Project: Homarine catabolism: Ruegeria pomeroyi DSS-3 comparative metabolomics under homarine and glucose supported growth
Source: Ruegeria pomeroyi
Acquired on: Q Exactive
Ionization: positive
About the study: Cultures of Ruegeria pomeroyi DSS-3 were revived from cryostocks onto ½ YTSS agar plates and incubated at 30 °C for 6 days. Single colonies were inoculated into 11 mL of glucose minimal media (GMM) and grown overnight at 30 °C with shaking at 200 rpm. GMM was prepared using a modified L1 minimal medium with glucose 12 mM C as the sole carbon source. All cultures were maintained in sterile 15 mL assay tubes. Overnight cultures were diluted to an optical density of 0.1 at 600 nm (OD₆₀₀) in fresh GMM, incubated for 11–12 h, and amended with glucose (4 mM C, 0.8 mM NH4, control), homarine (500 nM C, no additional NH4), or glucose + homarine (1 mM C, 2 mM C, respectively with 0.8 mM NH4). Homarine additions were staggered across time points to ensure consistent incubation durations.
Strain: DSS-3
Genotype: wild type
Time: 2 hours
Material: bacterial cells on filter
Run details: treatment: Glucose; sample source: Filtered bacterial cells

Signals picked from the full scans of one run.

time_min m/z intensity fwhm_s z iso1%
10.32 120.0658 1.9e6 14 1 4
10.32 114.0917 2.1e5 48 - -
10.34 102.1282 3.1e5 31 1 7
10.34 118.0655 2.6e5 29 - -
10.34 102.0554 2.4e5 15 1 6
10.39 234.0771 3.7e5 59 - -
10.42 191.1027 1.2e6 11 1 8
10.42 290.1347 2.9e5 12 1 14
10.66 114.0917 1.9e5 4 - -
10.77 73.0767 2.0e6 4 - -
10.77 101.0714 1.3e6 4 - -
10.77 97.0765 4.8e5 4 - -
10.77 98.0718 4.0e5 4 - -
10.77 85.0767 3.2e5 4 - -
10.77 103.0871 2.6e5 4 - -
10.77 111.0920 2.1e5 4 - -
10.77 89.0715 2.0e5 4 - -
10.77 112.0873 1.9e5 4 - -
10.77 69.0455 1.8e5 4 - -
10.82 129.0660 2.6e5 13 - -
10.82 141.0509 1.7e5 88 - -
11.03 90.0555 2.5e6 12 1 4
11.03 185.0324 2.8e5 11 - -
11.03 191.0404 2.4e5 12 - -
11.03 225.0538 2.4e5 13 - -
11.03 132.0542 1.9e5 13 - -
11.04 147.0764 5.5e7 13 1 6
11.04 130.0500 3.2e7 13 - -
11.04 93.0743 5.0e6 12 1 3
11.04 169.0584 3.0e6 11 1 6
11.06 101.0714 5.8e5 15 - -
11.06 151.0478 2.8e5 10 - -
11.06 134.1004 1.9e5 7 - -
11.09 148.0737 4.2e5 13 - -
11.10 353.0556 2.1e6 21 - -
11.12 348.0704 3.3e5 22 - -
11.12 431.0329 2.3e5 24 - -
11.12 375.0375 1.7e5 16 - -
11.15 354.0590 2.7e5 19 - -
11.16 64.0166 3.7e5 67 - -
11.16 84.0644 1.9e5 47 - -
11.21 181.1273 3.5e5 41 - -
11.21 212.0530 1.9e5 8 - -
11.23 664.1169 1.0e6 18 1 29
11.23 162.0761 2.5e5 10 - -
11.26 190.0711 2.2e5 12 - -
11.29 101.0715 4.8e6 4 - -
11.29 97.0766 2.6e6 5 - -
11.29 98.0718 2.4e6 4 - -
11.29 74.0972 1.5e6 51 - -
11.29 60.0645 1.3e6 46 - -
11.29 62.0608 1.0e6 241 1 3
11.29 139.0180 8.5e5 52 1 6
11.29 75.0560 7.4e5 4 - -
11.29 140.0820 6.3e5 8 - -
11.29 141.0740 5.8e5 7 - -
11.29 141.1136 5.7e5 4 - -
11.29 87.0559 5.6e5 4 - -
11.29 99.0558 5.1e5 4 - -
11.29 95.0609 4.9e5 4 - -
11.29 110.0717 4.8e5 7 - -
11.29 113.0714 4.7e5 5 - -
11.29 60.0582 4.7e5 7 - -
11.29 118.0655 3.6e5 79 - -
11.29 76.0764 3.2e5 5 - -
11.29 180.0445 3.1e5 43 - -
11.29 88.0763 3.1e5 14 - -
11.29 145.0973 3.0e5 4 - -
11.29 228.1959 2.8e5 154 - -
11.29 125.0824 2.7e5 7 - -
11.29 129.0660 2.5e5 4 - -
11.29 169.1273 2.5e5 38 - -
11.29 106.0867 2.5e5 16 - -
11.29 111.0557 2.4e5 4 - -
11.29 125.0381 2.4e5 71 - -
11.29 130.1592 1.9e5 5 - -
11.29 91.0508 1.9e5 4 - -
11.29 64.0165 1.8e5 11 - -
11.29 132.0769 1.7e5 4 - -
11.29 70.0659 1.7e5 4 - -
11.30 83.0610 3.9e6 73 - -
11.32 221.1132 3.5e5 14 - -
11.33 258.1102 2.3e5 10 - -
11.33 138.0883 1.9e5 47 - -
11.35 123.0555 2.0e5 35 - -
11.38 308.0910 4.9e6 16 1 11
11.38 330.0730 7.1e5 17 1 14
11.40 233.1132 1.6e6 11 1 12
11.40 146.9805 5.7e5 46 - -
11.40 94.0456 2.7e5 66 - -
11.43 144.9823 1.5e6 42 - -
11.43 92.0375 5.8e5 95 - -
11.43 310.0867 2.4e5 13 - -
11.48 175.0713 3.3e5 14 - -
11.48 114.0917 2.9e5 201 - -
11.48 199.0438 1.8e5 6 - -
11.49 212.0952 4.4e6 23 1 9
11.49 131.0341 5.7e5 15 - -
11.49 106.0503 4.2e5 13 - -
11.49 150.0672 2.9e5 13 - -
